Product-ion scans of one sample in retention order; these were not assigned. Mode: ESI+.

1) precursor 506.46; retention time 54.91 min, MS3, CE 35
- 162.8056 (3)
- 166.4926 (1)
- 311.1870 (6)
- 367.6481 (1)
- 418.4309 (3)
- 447.4150 (100)

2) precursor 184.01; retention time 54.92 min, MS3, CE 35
- 85.9836 (100)
- 124.9229 (56)

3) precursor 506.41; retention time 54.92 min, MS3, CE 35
- 162.9542 (3)
- 249.4963 (2)
- 388.1758 (1)
- 447.3239 (100)
- 448.3320 (66)
- 464.4092 (1)

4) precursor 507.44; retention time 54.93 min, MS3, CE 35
- 350.1454 (100)

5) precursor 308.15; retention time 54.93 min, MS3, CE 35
- 115.6978 (1)
- 144.0374 (3)
- 161.8923 (17)
- 179.0389 (100)
- 233.0407 (16)
- 272.1222 (2)
- 290.0695 (5)
- 290.9931 (2)

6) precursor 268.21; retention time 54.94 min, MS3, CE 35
- 166.1796 (1)
- 212.0334 (100)
- 252.1614 (5)

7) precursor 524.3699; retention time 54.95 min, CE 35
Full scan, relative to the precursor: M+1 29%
- 183.9383 (14)
- 506.5297 (100)

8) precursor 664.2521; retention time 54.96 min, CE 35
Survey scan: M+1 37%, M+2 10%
- 193.1028 (6)
- 233.0410 (5)
- 290.1851 (1)
- 291.0606 (1)
- 308.1636 (100)
- 341.1738 (11)
- 357.0142 (22)
- 395.2583 (2)
- 432.0124 (2)
- 468.0679 (3)
- 470.1754 (19)
- 488.2614 (2)
- 535.0826 (35)
- 588.9257 (3)
- 646.3710 (1)

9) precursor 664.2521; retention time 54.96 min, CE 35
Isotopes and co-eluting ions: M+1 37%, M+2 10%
- 193.1764 (4)
- 233.2526 (4)
- 272.0249 (4)
- 308.1749 (100)
- 309.3215 (61)
- 340.2393 (2)
- 341.2631 (17)
- 342.3436 (2)
- 356.9671 (7)
- 358.1285 (13)
- 390.3469 (3)
- 395.1329 (3)
- 396.3878 (1)
- 431.8045 (4)
- 433.0372 (3)
- 470.3250 (6)
- 471.2780 (22)
- 501.0859 (2)
- 531.7759 (1)
- 534.6015 (6)
- 535.4224 (7)
- 536.0959 (27)
- 586.0618 (3)
- 590.1785 (5)
- 603.9081 (6)
- 611.0233 (1)
- 629.0540 (9)
- 637.6628 (1)
- 647.1130 (6)
- 647.9998 (1)

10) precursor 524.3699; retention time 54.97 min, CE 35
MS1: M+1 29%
- 184.1489 (21)
- 185.1145 (3)
- 397.1535 (2)
- 432.7003 (2)
- 437.2009 (3)
- 439.9968 (1)
- 506.4695 (46)
- 507.4578 (100)

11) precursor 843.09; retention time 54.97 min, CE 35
- 352.9576 (41)
- 358.2651 (51)
- 368.6990 (10)
- 405.1283 (25)
- 479.2777 (38)
- 523.3209 (11)
- 599.6024 (22)
- 608.4152 (32)
- 611.1390 (68)
- 631.0126 (20)
- 646.2861 (21)
- 648.0610 (47)
- 669.7797 (36)
- 679.5888 (47)
- 738.7635 (17)
- 745.0410 (40)
- 761.0058 (99)
- 765.2360 (33)
- 800.8852 (12)
- 807.3636 (15)
- 819.2802 (8)
- 820.5311 (14)
- 824.5235 (97)
- 825.6793 (47)
- 830.3337 (40)
- 830.9971 (100)

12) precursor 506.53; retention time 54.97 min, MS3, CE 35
- 311.5477 (2)
- 323.1886 (3)
- 366.4322 (1)
- 447.3176 (100)

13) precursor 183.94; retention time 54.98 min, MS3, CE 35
- 60.1502 (11)
- 65.0503 (7)
- 67.0881 (2)
- 71.1657 (4)
- 85.8889 (100)
- 105.1895 (7)
- 124.9413 (89)
- 165.8190 (4)

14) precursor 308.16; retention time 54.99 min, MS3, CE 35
- 143.9613 (6)
- 162.0438 (14)
- 179.0420 (100)
- 233.2232 (14)
- 290.1015 (25)
- 291.2979 (7)

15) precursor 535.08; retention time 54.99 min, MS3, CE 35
- 193.0573 (62)
- 339.2979 (8)
- 341.3016 (4)
- 357.1169 (100)
- 370.9435 (2)
- 496.3265 (3)
- 501.1418 (6)
- 506.1223 (3)

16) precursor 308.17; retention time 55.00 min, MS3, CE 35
- 144.0605 (2)
- 161.9557 (24)
- 178.9417 (100)
- 214.9583 (2)
- 230.1882 (2)
- 233.1102 (9)
- 245.3770 (4)
- 290.2862 (7)
- 291.1227 (1)

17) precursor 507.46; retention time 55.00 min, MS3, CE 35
- 129.7989 (4)
- 165.9785 (2)
- 267.7343 (7)
- 311.3751 (1)
- 312.2842 (3)
- 323.6074 (1)
- 420.0487 (2)
- 447.4383 (20)
- 448.3574 (100)

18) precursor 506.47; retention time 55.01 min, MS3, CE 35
- 150.8253 (2)
- 163.1126 (3)
- 311.3666 (20)
- 312.6063 (3)
- 323.9072 (2)
- 436.7998 (1)
- 447.3799 (100)
- 448.3949 (65)

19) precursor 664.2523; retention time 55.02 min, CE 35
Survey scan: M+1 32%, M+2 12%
- 193.1068 (8)
- 216.1453 (1)
- 233.0379 (4)
- 290.2503 (2)
- 308.1046 (100)
- 339.1571 (2)
- 341.2022 (10)
- 357.0638 (25)
- 395.3001 (1)
- 432.0706 (1)
- 468.1117 (2)
- 470.2338 (25)
- 500.3033 (2)
- 535.0500 (41)

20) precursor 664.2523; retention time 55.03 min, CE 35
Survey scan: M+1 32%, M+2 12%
- 193.1771 (2)
- 193.9872 (3)
- 233.0303 (2)
- 237.8516 (2)
- 243.0040 (1)
- 244.1049 (1)
- 274.0870 (1)
- 288.3070 (1)
- 289.3190 (3)
- 291.2320 (1)
- 305.7941 (1)
- 308.1118 (100)
- 309.1780 (47)
- 339.2633 (2)
- 341.2863 (9)
- 342.1005 (3)
- 356.9875 (18)
- 358.0031 (14)
- 371.9341 (1)
- 382.7866 (2)
- 396.1666 (3)
- 408.3821 (2)
- 467.7545 (1)
- 468.3823 (2)
- 469.0742 (1)
- 470.2169 (17)
- 471.0731 (17)
- 535.0266 (13)
- 535.9995 (40)
- 569.6734 (1)
- 590.0132 (5)
- 606.1608 (1)
- 610.9727 (7)
- 629.0380 (4)
- 645.2461 (1)
- 647.3860 (5)

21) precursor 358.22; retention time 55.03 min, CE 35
- 265.2627 (1)
- 322.1955 (9)
- 323.1413 (1)
- 340.1640 (100)
- 341.0635 (2)

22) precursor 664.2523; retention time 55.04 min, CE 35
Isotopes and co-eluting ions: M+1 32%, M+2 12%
- 193.1918 (4)
- 194.0430 (14)
- 233.2674 (5)
- 308.1042 (100)
- 309.1840 (46)
- 310.1831 (73)
- 341.0553 (5)
- 343.3906 (4)
- 356.8380 (18)
- 358.1838 (9)
- 383.3694 (7)
- 395.0339 (3)
- 397.1296 (19)
- 470.4631 (5)
- 471.1382 (42)
- 472.1413 (29)
- 486.1884 (5)
- 490.9308 (11)
- 536.9162 (56)
- 583.6042 (11)
- 590.9999 (4)
- 601.9344 (32)
- 612.0820 (16)
- 616.4859 (16)
- 632.3685 (29)
- 648.7554 (7)

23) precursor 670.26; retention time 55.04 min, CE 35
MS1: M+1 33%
- 297.2480 (1)
- 462.3096 (28)
- 463.4242 (1)
- 464.4605 (11)
- 527.3025 (1)
- 578.1987 (2)
- 602.4172 (3)
- 610.5491 (1)
- 616.0450 (1)
- 620.3786 (8)
- 625.3341 (1)
- 634.2623 (10)
- 638.3787 (100)
- 647.9022 (1)
- 652.3826 (22)
- 653.5662 (1)

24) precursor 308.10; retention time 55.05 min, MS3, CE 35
- 143.9856 (2)
- 162.0030 (18)
- 178.9993 (100)
- 233.1112 (26)
- 245.2822 (2)
- 272.0943 (2)
- 290.2496 (6)
- 291.0981 (2)

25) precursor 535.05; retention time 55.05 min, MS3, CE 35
- 179.1757 (5)
- 193.2284 (62)
- 299.2780 (14)
- 339.3798 (7)
- 341.3821 (3)
- 357.0569 (100)

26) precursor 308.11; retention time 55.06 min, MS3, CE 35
- 143.7035 (1)
- 161.9687 (22)
- 179.0271 (100)
- 233.0999 (17)
- 290.2038 (3)

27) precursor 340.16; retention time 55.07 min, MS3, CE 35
- 247.3301 (3)
- 265.2121 (3)
- 276.3974 (1)
- 294.2486 (7)
- 304.1931 (6)
- 312.2721 (5)
- 322.2466 (100)

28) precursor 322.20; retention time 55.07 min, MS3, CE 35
- 87.4110 (15)
- 245.5086 (14)
- 247.3922 (100)
- 258.1182 (47)
- 265.0404 (37)
- 276.1535 (78)
- 286.3813 (16)
- 294.2319 (12)
- 304.2484 (72)

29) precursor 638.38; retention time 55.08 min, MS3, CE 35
- 297.1680 (3)
- 462.2593 (70)
- 464.1848 (100)
- 519.3074 (2)
- 530.5264 (4)
- 574.2534 (3)
- 576.5807 (3)
- 578.2554 (4)
- 584.2947 (5)
- 590.1456 (5)
- 602.1230 (1)
- 620.3712 (37)

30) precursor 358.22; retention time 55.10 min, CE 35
- 309.1951 (1)
- 322.2108 (8)
- 340.1785 (100)
- 341.0389 (1)

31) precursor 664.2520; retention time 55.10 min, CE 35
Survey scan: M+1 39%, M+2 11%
- 193.0494 (20)
- 194.0938 (9)
- 215.2611 (9)
- 234.2281 (6)
- 290.2210 (6)
- 291.3348 (4)
- 308.1863 (100)
- 309.1479 (83)
- 310.0658 (90)
- 341.1694 (9)
- 342.8701 (6)
- 356.9858 (18)
- 357.9379 (7)
- 358.9763 (13)
- 427.2973 (15)
- 465.4471 (14)
- 471.3202 (35)
- 472.2174 (26)
- 494.3096 (7)
- 497.2346 (6)
- 535.2196 (27)
- 536.2047 (23)
- 537.1028 (41)
- 553.3712 (5)
- 556.8393 (7)
- 586.0954 (7)
- 603.2676 (9)
- 608.2543 (13)
- 613.9998 (4)
- 622.4358 (27)
- 630.0777 (19)
- 633.2145 (4)
- 638.1553 (11)
- 639.3089 (8)
- 647.9910 (23)
- 649.3204 (7)

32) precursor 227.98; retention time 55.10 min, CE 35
- 88.0268 (3)
- 113.8727 (5)
- 123.9146 (2)
- 153.1264 (2)
- 167.1122 (2)
- 169.1268 (4)
- 170.0154 (2)
- 171.1316 (2)
- 174.0464 (2)
- 177.0818 (1)
- 177.8493 (1)
- 182.2306 (7)
- 183.1600 (1)
- 184.1450 (5)
- 186.8377 (100)
- 191.1510 (7)
- 192.0463 (2)
- 196.9779 (1)
- 199.1508 (3)
- 200.1617 (2)
- 204.9117 (2)
- 206.7946 (2)
- 209.1668 (12)
- 210.1317 (20)
- 211.1457 (5)

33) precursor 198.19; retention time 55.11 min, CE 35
- 68.9238 (22)
- 71.0498 (8)
- 71.9600 (13)
- 79.0222 (14)
- 80.9845 (19)
- 82.9567 (66)
- 85.0945 (5)
- 85.9326 (11)
- 93.0117 (16)
- 95.0568 (24)
- 95.9889 (11)
- 97.0144 (100)
- 99.9141 (22)
- 106.9849 (18)
- 109.0282 (4)
- 110.9027 (61)
- 113.9892 (14)
- 121.0907 (19)
- 123.0693 (6)
- 123.9548 (21)
- 125.0159 (12)
- 126.1208 (4)
- 128.1306 (22)
- 135.0798 (17)
- 137.1139 (6)
- 137.9588 (5)
- 139.0105 (17)
- 140.9068 (2)
- 142.0303 (13)
- 152.1556 (13)
- 163.1732 (19)
- 167.1257 (2)
- 168.1459 (9)
- 170.0050 (14)
- 180.0690 (74)
- 181.0519 (10)

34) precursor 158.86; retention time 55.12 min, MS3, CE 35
- 96.9070 (100)
- 114.8500 (15)
- 117.7111 (5)
- 140.8391 (4)

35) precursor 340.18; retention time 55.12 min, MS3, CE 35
- 229.2669 (2)
- 247.2197 (4)
- 265.2215 (3)
- 276.2105 (3)
- 294.2328 (6)
- 304.2148 (6)
- 312.3388 (5)
- 322.1903 (100)

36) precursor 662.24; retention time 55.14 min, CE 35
- 193.0892 (10)
- 215.0067 (6)
- 288.1619 (2)
- 290.0064 (2)
- 306.1022 (37)
- 307.8707 (3)
- 322.1973 (36)
- 338.9861 (5)
- 357.1655 (100)
- 389.1819 (4)
- 422.1337 (8)
- 436.1492 (3)
- 446.4670 (2)
- 468.0325 (4)
- 479.1764 (4)
- 480.2502 (8)
- 481.0113 (4)
- 492.3099 (5)
- 532.9172 (54)
- 545.4499 (3)
- 558.4178 (9)
- 566.2878 (5)
- 574.9932 (11)
- 587.1749 (6)
- 588.5635 (2)
- 590.5279 (2)
- 604.0110 (15)
- 608.8239 (6)
- 630.1982 (2)
- 635.4637 (3)
- 636.5744 (2)
- 639.2145 (13)
- 643.8219 (11)
- 644.4925 (21)
- 646.5898 (2)
- 653.7249 (8)

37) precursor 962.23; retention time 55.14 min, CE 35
- 415.7997 (22)
- 505.5759 (10)
- 506.4351 (42)
- 597.2147 (18)
- 612.6865 (30)
- 619.3859 (20)
- 674.1127 (12)
- 675.4638 (17)
- 676.1239 (5)
- 716.9881 (7)
- 718.4699 (18)
- 733.4003 (26)
- 766.2377 (54)
- 781.6450 (40)
- 792.9721 (11)
- 854.5381 (47)
- 864.9200 (15)
- 886.2759 (24)
- 892.6575 (41)
- 893.9793 (100)
- 902.3517 (10)
- 917.2823 (40)
- 918.4914 (13)
- 926.0876 (19)
- 926.7308 (25)
- 930.6696 (13)
- 933.4260 (10)
- 947.0198 (67)

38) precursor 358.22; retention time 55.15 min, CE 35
- 322.2251 (8)
- 340.1654 (100)
- 341.2561 (1)

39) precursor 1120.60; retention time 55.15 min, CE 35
- 473.8283 (100)
- 729.6503 (86)
- 890.2975 (84)
- 1050.5094 (56)

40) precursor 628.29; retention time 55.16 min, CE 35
- 210.2478 (5)
- 237.1472 (1)
- 360.3303 (14)
- 380.1830 (1)
- 386.8723 (1)
- 402.3010 (100)
- 419.1738 (7)
- 455.5308 (1)
- 462.3154 (2)
- 473.3578 (63)
- 474.4020 (4)
- 491.1859 (12)
- 541.0135 (2)
- 574.2281 (1)
- 582.1816 (6)
- 583.8505 (1)
- 600.4573 (2)
- 609.8659 (16)
- 610.5247 (36)
- 611.4422 (1)

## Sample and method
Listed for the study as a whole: food metagenome, blank sample
Instrument: LTQ-FT (Thermo Fisher Scientific)
This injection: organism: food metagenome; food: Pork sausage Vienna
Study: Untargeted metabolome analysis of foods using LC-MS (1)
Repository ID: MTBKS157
